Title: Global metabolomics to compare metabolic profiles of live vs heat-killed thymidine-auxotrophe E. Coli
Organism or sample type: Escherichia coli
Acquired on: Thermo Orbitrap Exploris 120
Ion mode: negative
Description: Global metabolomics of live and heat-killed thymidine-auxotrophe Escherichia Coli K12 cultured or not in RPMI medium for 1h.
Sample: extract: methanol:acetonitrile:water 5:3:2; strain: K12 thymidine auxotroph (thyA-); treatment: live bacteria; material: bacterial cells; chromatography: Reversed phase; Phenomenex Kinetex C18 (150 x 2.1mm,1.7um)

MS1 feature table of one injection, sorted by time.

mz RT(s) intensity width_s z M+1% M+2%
653.358 134 6.6e5 8 - - -
137.892 134 6.1e5 3 - - -
509.261 134 5.2e5 7 1 37 -
363.185 134 4.8e5 8 - - -
423.145 134 4.5e5 5 - - -
614.358 134 3.6e5 7 - - -
457.212 134 3.2e5 8 - - -
468.234 134 2.9e5 9 - - -
821.546 134 2.9e5 12 - - -
678.451 134 2.8e5 11 - - -
461.349 134 2.5e5 9 - - -
495.318 134 2.2e5 1 - - -
138.890 134 1.8e5 4 - - -
594.376 134 7.4e5 7 - - -
429.214 134 6.7e5 2 - - -
611.329 134 6.0e5 4 - - -
419.142 134 2.3e5 2 - - -
431.241 134 2.3e5 7 - - -
599.508 134 2.2e5 3 - - -
503.198 134 2.2e5 4 - - -
587.355 134 2.1e5 2 - - -
77.955 134 2.0e5 10 - - -
845.636 134 1.7e5 2 - - -
308.198 134 4.0e5 6 - - -
93.824 134 3.6e5 1 - - -
539.326 134 3.5e5 6 - - -
443.222 134 2.9e5 5 - - -
121.030 134 2.1e5 8 - - -
549.384 134 2.0e5 8 - - -
416.213 134 1.4e5 2 - - -
474.388 135 7.3e5 5 - - -
611.384 135 6.5e5 7 - - -
427.182 135 5.6e5 6 - - -
527.254 135 5.3e5 17 - - -
331.284 135 5.3e5 14 - - -
413.231 135 5.1e5 13 - - -
404.292 135 4.3e5 12 - - -
677.449 135 4.2e5 9 - - -
525.311 135 3.5e5 7 - - -
597.447 135 3.1e5 2 - - -
160.038 135 2.1e5 20 - - -
472.258 135 1.7e5 2 - - -
93.001 135 1.6e5 2 - - -
392.318 135 7.3e5 10 - - -
375.281 135 7.0e5 12 - - -
197.155 135 6.1e5 2 - - -
527.450 135 4.7e5 1 - - -
452.294 135 4.1e5 6 - - -
513.238 135 3.8e5 10 - - -
669.298 135 3.2e5 10 - - -
125.900 135 2.7e5 5 - - -
91.316 135 1.9e5 5 - - -
97.579 135 1.7e5 15 - - -
239.060 135 2.5e5 3 - - -
161.022 135 2.2e5 12 - - -
503.163 135 1.8e5 2 - - -
499.250 135 1.1e5 2 - - -
402.145 136 3.8e5 4 - - -
418.344 136 3.1e5 7 - - -
125.900 136 2.4e5 5 - - -
719.149 136 1.9e5 4 - - -
587.239 136 1.2e5 2 - - -
93.824 136 3.4e5 2 - - -
434.169 136 2.9e5 5 - - -
605.479 136 2.9e5 2 - - -
728.524 136 2.7e5 8 - - -
89.024 136 2.6e5 11 - - -
351.230 136 2.4e5 2 - - -
103.040 136 2.4e5 3 - - -
603.179 136 2.3e5 2 - - -
444.228 136 2.1e5 2 - - -
641.572 136 6.0e5 8 - - -
166.994 136 3.9e5 8 - - -
281.249 136 3.4e5 6 - - -
419.169 136 3.1e5 9 - - -
221.155 136 2.1e5 2 - - -
670.299 136 1.6e5 3 - - -
588.988 136 1.5e5 2 - - -
408.269 137 6.4e5 4 - - -
422.151 137 5.0e5 4 - - -
365.249 137 4.1e5 4 - - -
285.243 137 2.4e5 3 - - -
503.198 137 1.9e5 9 - - -
475.382 137 1.6e5 2 - - -
515.450 137 6.0e5 2 1 46 -
545.210 137 3.0e5 11 - - -
702.542 137 2.0e5 2 - - -
112.015 137 1.4e5 3 - - -
437.128 137 6.5e5 2 - - -
663.425 137 6.0e5 2 1 32 -
478.294 137 5.3e5 4 - - -
423.112 137 5.1e5 3 - - -
585.528 137 4.0e5 12 - - -
551.362 137 3.9e5 8 - - -
629.108 137 3.7e5 3 - - -
491.359 137 3.5e5 2 - - -
412.237 137 3.4e5 4 - - -
595.371 137 2.7e5 7 - - -
533.393 137 2.2e5 3 - - -
87.009 137 2.2e5 4 - - -
527.199 137 2.1e5 6 - - -
703.600 137 7.1e5 7 - - -
779.517 137 5.4e5 12 1 65 24
375.273 137 2.7e5 6 - - -
785.669 137 2.3e5 4 - - -
293.179 137 2.1e5 14 - - -
395.239 138 4.9e5 3 - - -
526.203 138 3.9e5 19 - - -
779.570 138 3.1e5 3 - - -
409.262 138 3.1e5 9 - - -
93.824 138 2.7e5 3 - - -
99.926 138 2.3e5 4 - - -
613.560 138 2.3e5 14 - - -
612.331 138 2.0e5 9 - - -
472.258 138 1.9e5 4 - - -
732.438 138 1.8e5 3 - - -
346.172 138 1.8e5 5 - - -
101.024 138 1.3e5 2 - - -
398.258 138 5.5e5 13 - - -
128.010 138 4.9e5 4 - - -
701.540 138 3.8e5 10 - - -
625.212 138 2.0e5 1 - - -
605.479 138 1.7e5 4 - - -
417.172 138 6.9e5 9 1 20 -
277.184 138 4.8e5 20 - - -
689.440 138 4.6e5 1 - - -
400.255 138 2.7e5 3 - - -
389.331 138 4.2e5 4 1 41 -
413.084 138 4.1e5 3 - - -
291.200 138 3.7e5 5 - - -
137.941 138 2.5e5 11 - - -
702.508 138 2.1e5 2 - - -
612.386 138 1.7e5 3 - - -
140.986 138 1.5e5 4 - - -
299.259 138 1.2e5 2 - - -
338.237 138 1.2e5 2 - - -
344.170 139 7.3e5 6 1 30 -
132.868 139 5.2e5 11 - - -
435.164 139 3.9e5 5 - - -
91.317 139 2.9e5 3 - - -
529.466 139 2.1e5 1 - - -
341.161 139 1.9e5 2 - - -
405.135 139 1.8e5 3 - - -
761.533 139 1.6e5 5 - - -
423.074 139 7.2e5 2 1 22 56
155.002 139 5.2e5 21 - - -
369.266 139 3.5e5 3 - - -
687.497 139 3.0e5 5 - - -
702.542 139 2.4e5 2 - - -
846.640 139 2.0e5 3 - - -
110.811 139 1.9e5 11 - - -
182.989 139 1.7e5 4 - - -
94.981 139 1.3e5 2 - - -
118.927 139 5.5e5 17 - - -
443.226 139 3.9e5 6 - - -
604.959 139 2.9e5 2 - - -
642.575 139 2.8e5 10 - - -
606.956 139 2.5e5 2 - - -
134.866 139 2.1e5 5 - - -
493.170 139 1.7e5 4 - - -
93.001 139 1.4e5 4 - - -
389.284 139 2.6e5 5 - - -
236.096 139 2.2e5 18 - - -
367.285 139 2.0e5 4 - - -
351.231 140 1.8e5 4 - - -
602.357 140 1.8e5 1 - - -
504.211 140 6.0e5 22 - - -
381.241 140 4.8e5 13 - - -
340.203 140 2.6e5 5 - - -
758.527 140 2.2e5 3 - - -
654.980 140 2.1e5 2 - - -
146.997 140 1.7e5 3 - - -
404.328 140 1.6e5 2 - - -
671.297 140 1.6e5 3 - - -
278.050 140 1.5e5 2 - - -
382.263 140 3.6e5 6 - - -
780.573 140 1.9e5 4 - - -
85.294 140 1.5e5 7 - - -
559.308 140 1.4e5 2 - - -
404.139 141 2.5e5 6 - - -
596.348 141 2.3e5 16 - - -
65.014 141 2.0e5 4 - - -
187.098 141 1.8e5 2 - - -
171.103 141 1.7e5 6 - - -
135.945 141 6.5e5 14 - - -
383.257 141 5.5e5 19 1 25 -
581.187 141 2.9e5 20 - - -
284.268 141 2.2e5 6 - - -
372.294 141 1.8e5 5 - - -
330.292 141 1.7e5 6 - - -
365.249 141 6.6e5 6 - - -
402.144 141 4.1e5 2 - - -
649.303 141 4.1e5 18 - - -
714.509 141 3.0e5 3 - - -
125.900 141 2.6e5 9 - - -
445.223 141 2.4e5 3 - - -
660.461 141 2.1e5 5 - - -
845.637 141 2.1e5 8 - - -
368.219 141 2.0e5 2 - - -
416.213 141 1.6e5 5 - - -
493.188 141 4.7e5 3 - - -
80.975 141 1.4e5 2 - - -
127.341 141 1.2e5 3 - - -
147.959 142 1.5e5 3 - - -
536.283 142 1.1e5 2 - - -
455.278 142 3.6e5 6 - - -
205.160 142 2.5e5 1 - - -
345.283 142 1.5e5 2 - - -
573.322 142 1.5e5 7 - - -
199.170 142 7.6e5 1 - - -
761.497 142 6.7e5 2 1 39 -
91.317 142 3.4e5 3 - - -
519.240 142 3.1e5 15 - - -
315.254 142 2.2e5 5 - - -
349.091 142 1.4e5 2 - - -
299.259 142 5.3e5 2 - - -
372.304 142 2.6e5 2 - - -
136.863 142 1.8e5 9 - - -
459.255 143 4.9e5 24 - - -
607.443 143 4.4e5 1 - - -
505.375 143 3.6e5 3 - - -
134.865 143 3.5e5 5 - - -
673.563 143 2.5e5 2 - - -
335.236 143 2.5e5 3 - - -
353.032 143 2.2e5 8 - - -
110.811 143 2.0e5 3 - - -
135.971 143 1.7e5 9 - - -
127.341 143 1.6e5 3 - - -
543.482 143 1.5e5 4 - - -
439.256 143 1.4e5 2 - - -
108.902 143 1.3e5 2 - - -
565.245 143 3.9e5 7 - - -
471.274 143 3.5e5 8 - - -
458.261 143 3.3e5 4 - - -
96.922 143 1.8e5 9 - - -
367.224 143 1.6e5 2 - - -
91.816 143 1.6e5 5 - - -
751.587 143 1.5e5 2 - - -
138.890 143 1.5e5 2 - - -
780.574 143 1.5e5 2 - - -
365.293 143 1.4e5 3 - - -
140.986 143 1.3e5 5 - - -
517.261 143 7.5e5 19 - - -
681.551 143 6.6e5 4 - - -
248.080 143 6.2e5 11 2 27 -
84.009 143 3.7e5 5 - - -
307.205 143 3.2e5 2 - - -
666.318 143 2.9e5 19 - - -
758.527 143 2.5e5 6 - - -
593.259 143 2.5e5 15 - - -
650.305 143 1.8e5 4 - - -
156.945 143 1.7e5 5 - - -
103.040 143 1.2e5 3 - - -
403.145 143 9.8e4 3 - - -
167.837 144 4.4e5 12 - - -
595.371 144 1.4e5 2 - - -
468.235 144 1.3e5 7 - - -
452.295 144 1.3e5 2 - - -
337.019 144 1.1e5 4 - - -
618.485 144 2.9e5 5 - - -
702.508 144 2.1e5 4 - - -
545.238 144 2.0e5 7 - - -
714.508 144 1.3e5 2 - - -
297.244 144 4.0e5 4 - - -
728.524 144 2.3e5 15 - - -
759.509 144 2.2e5 3 - - -
134.866 144 2.2e5 4 - - -
660.381 144 1.8e5 6 - - -
583.398 144 1.3e5 3 - - -
500.234 144 4.5e5 2 - - -
337.143 144 2.7e5 1 - - -
743.542 144 1.3e5 2 - - -
693.545 144 1.2e5 3 - - -
333.220 144 1.2e5 4 - - -
285.083 145 1.9e5 14 - - -
367.249 145 1.9e5 2 - - -
524.381 145 1.7e5 4 - - -
180.034 145 1.5e5 3 - - -
121.030 145 1.4e5 2 - - -
393.312 145 1.2e5 4 - - -
185.028 145 3.9e5 6 - - -
564.250 145 3.0e5 18 - - -
76.940 145 2.2e5 2 - - -
369.268 145 7.2e5 8 - - -
76.829 145 6.3e5 2 - - -
91.317 145 3.5e5 3 - - -
749.414 145 2.6e5 2 - - -
97.328 145 2.5e5 3 - - -
248.973 145 2.1e5 1 - - -
65.014 145 2.0e5 3 - - -
166.994 145 1.8e5 2 - - -
419.133 145 1.8e5 14 - - -
581.434 145 1.1e5 2 - - -
365.250 145 7.5e5 8 - - -
312.172 145 3.1e5 20 - - -
341.161 145 2.5e5 4 - - -
551.158 145 2.0e5 5 - - -
338.237 145 2.0e5 5 - - -
80.975 145 2.0e5 4 - - -
470.286 145 1.9e5 3 - - -
613.560 145 1.8e5 9 - - -
405.135 145 1.7e5 4 - - -
510.343 145 1.6e5 2 - - -
201.958 145 1.4e5 1 - - -
284.268 145 1.1e5 4 - - -
592.336 145 1.0e5 4 - - -
94.981 145 9.4e4 2 - - -
83.025 146 5.0e5 1 - - -
110.976 146 1.7e5 11 - - -
110.811 146 1.6e5 2 - - -
79.719 146 4.5e5 2 - - -
402.141 146 4.0e5 16 - - -
623.215 146 3.4e5 14 1 57 -
225.186 146 2.9e5 2 - - -
146.997 146 2.2e5 5 - - -
369.301 146 2.1e5 2 - - -
427.182 146 1.6e5 3 - - -
761.534 146 1.6e5 7 - - -
503.226 146 1.3e5 3 - - -
255.088 146 1.2e5 2 - - -
311.981 147 1.8e5 9 - - -
309.174 147 1.4e5 5 - - -
367.224 147 1.2e5 2 - - -
289.070 147 1.0e5 4 - - -
665.317 147 6.5e5 21 - - -
775.430 147 2.5e5 2 - - -
702.542 147 1.9e5 4 - - -
141.017 147 1.8e5 1 - - -
714.508 147 1.8e5 6 - - -
547.235 147 1.4e5 6 - - -
577.264 147 1.4e5 2 - - -
445.265 147 1.2e5 2 - - -
168.989 147 8.9e4 4 - - -
91.317 147 3.5e5 2 - - -
667.314 147 2.7e5 4 - - -
349.091 147 2.1e5 3 - - -
369.268 147 6.4e5 4 - - -
457.275 147 2.0e5 3 - - -
202.082 147 1.6e5 3 - - -
737.517 147 1.5e5 2 - - -
160.937 147 1.4e5 2 - - -
539.391 147 1.2e5 2 - - -
103.040 147 1.1e5 3 - - -
703.600 148 4.1e5 5 - - -
110.811 148 1.7e5 2 - - -
127.341 148 1.6e5 3 - - -
409.291 148 4.2e5 16 - - -
402.145 148 2.6e5 3 - - -
251.096 148 2.2e5 25 - - -
121.029 148 1.5e5 6 - - -
365.295 148 1.4e5 2 - - -
405.134 148 1.1e5 2 - - -
494.189 148 1.1e5 4 - - -
525.374 148 9.5e4 1 - - -
575.248 148 2.4e5 2 - - -
315.254 148 1.2e5 4 - - -
126.905 148 1.1e5 4 - - -
439.247 148 1.1e5 3 - - -
506.208 148 2.9e5 19 - - -
602.357 148 2.3e5 5 - - -
721.501 148 2.0e5 3 - - -
473.271 148 1.8e5 13 - - -
725.283 148 1.5e5 8 - - -
501.201 148 1.5e5 3 - - -
774.537 148 1.4e5 3 - - -
652.517 148 1.3e5 2 - - -
704.592 148 1.1e5 4 - - -
648.308 149 3.1e5 19 - - -
380.247 149 1.8e5 7 - - -
343.164 149 1.6e5 3 - - -
524.380 149 1.2e5 2 - - -
587.355 149 3.5e5 5 - - -
261.985 149 1.4e5 6 - - -
389.326 149 4.5e5 4 - - -
660.381 149 1.7e5 11 - - -
368.249 149 1.7e5 4 - - -
734.437 149 1.2e5 1 - - -
503.198 149 1.1e5 3 - - -
598.371 149 1.0e5 2 - - -
156.945 149 9.5e4 2 - - -
85.294 149 9.2e4 1 - - -
689.496 149 2.3e5 3 - - -
97.328 149 2.2e5 4 - - -
213.186 150 4.5e5 1 - - -
519.258 150 2.6e5 6 - - -
543.482 150 2.5e5 2 - - -
501.230 150 2.5e5 4 - - -
285.244 150 2.3e5 2 - - -
141.017 150 1.4e5 4 - - -
791.403 150 1.1e5 5 - - -
160.911 150 1.1e5 4 - - -
439.284 150 8.8e4 2 - - -
537.383 150 4.3e5 3 - - -
65.260 150 4.1e5 22 - - -
516.284 150 3.9e5 22 - - -
497.093 150 3.8e5 1 - - -
679.456 150 3.8e5 2 - - -
634.445 150 3.3e5 9 - - -
369.241 150 3.1e5 20 - - -
445.222 150 2.5e5 3 - - -
